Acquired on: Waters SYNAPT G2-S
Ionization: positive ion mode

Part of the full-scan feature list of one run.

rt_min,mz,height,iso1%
7.50,1100.309,4.1e3,-
7.50,985.073,3.4e3,-
7.53,1100.488,4.4e3,-
7.53,935.619,3.9e3,-
7.54,1100.751,3.2e3,-
7.56,1038.465,4.1e3,-
7.58,1100.642,3.2e3,-
7.65,1100.140,3.5e3,-
7.71,1100.319,3.4e3,114
7.72,213.145,9.8e3,-
7.72,1100.602,3.8e3,-
7.76,1100.728,3.5e3,-
7.82,128.950,7.0e3,-
7.84,261.109,2.3e4,12
7.84,130.966,4.1e3,-
7.85,227.125,3.5e3,-
7.89,213.145,8.9e3,-
8.02,250.177,5.9e3,-
8.11,288.252,6.7e4,15
8.11,158.154,5.6e3,-
8.13,365.276,4.6e4,17
8.13,240.232,3.6e4,15
8.13,381.250,3.0e4,18
8.13,343.295,2.4e4,20
8.13,214.253,1.4e4,-
8.18,230.248,1.1e5,13
8.20,244.263,5.8e3,-
8.22,271.187,4.3e3,-
8.36,149.023,1.0e4,-
8.36,245.078,8.0e3,-
8.53,316.284,7.0e3,-
8.55,282.279,3.2e3,-
8.57,374.325,1.9e4,21
8.57,304.299,9.3e3,-
8.59,258.279,2.7e4,16
8.59,194.117,1.1e4,-
8.66,453.166,2.2e4,22
8.66,437.192,1.2e4,-
8.66,415.210,6.8e3,-
8.66,559.824,3.7e3,77
8.66,581.838,3.3e3,65
8.67,371.326,2.4e4,19
8.67,268.263,2.4e4,17
8.67,409.282,1.7e4,22
8.67,393.307,1.6e4,21
8.67,209.190,1.0e4,16
8.67,471.773,6.2e3,49
8.67,493.785,5.6e3,56
8.67,515.798,5.5e3,63
8.67,537.811,5.4e3,53
8.67,474.250,4.5e3,53
8.67,496.263,4.3e3,54
8.67,518.276,3.9e3,62
8.67,540.289,3.4e3,51
8.67,513.320,3.3e3,43
8.67,925.509,3.3e3,54
8.70,788.477,2.0e4,37
8.70,793.432,1.8e4,41
8.70,832.502,1.1e4,43
8.70,809.407,1.0e4,41
8.70,837.459,9.7e3,47
8.70,449.760,6.6e3,44
8.70,853.432,6.4e3,49
8.70,452.237,6.2e3,38
8.70,430.224,6.0e3,47
8.70,876.530,6.0e3,44
8.70,408.211,5.4e3,48
8.70,427.746,5.2e3,44
8.70,881.484,5.1e3,46
8.70,105.070,4.7e3,-
8.70,460.223,3.6e3,39
8.70,897.458,3.5e3,55
8.72,744.451,2.0e4,36
8.72,749.407,1.9e4,35
8.72,700.425,1.0e4,37
8.72,705.380,9.9e3,37
8.72,765.381,9.5e3,37
8.72,656.399,7.6e3,36
8.72,661.354,7.5e3,36
8.72,617.329,6.4e3,29
8.72,612.373,5.9e3,34
8.72,721.355,5.0e3,42
8.72,727.424,4.5e3,60
8.72,573.302,4.2e3,-
8.72,677.328,3.7e3,-
8.73,568.347,4.3e3,-
8.73,529.276,3.9e3,-
8.75,285.202,1.2e4,-
8.77,219.174,3.2e4,15
8.80,337.234,1.4e4,19
8.80,288.252,1.1e4,17
8.80,293.208,8.7e3,16
8.80,167.070,7.9e3,-
8.80,353.208,6.3e3,20
8.80,310.235,5.8e3,-
8.85,381.259,4.0e3,17
8.86,337.104,3.2e4,16
8.86,253.141,5.2e3,-
8.86,353.078,4.5e3,-
8.86,149.060,4.3e3,-
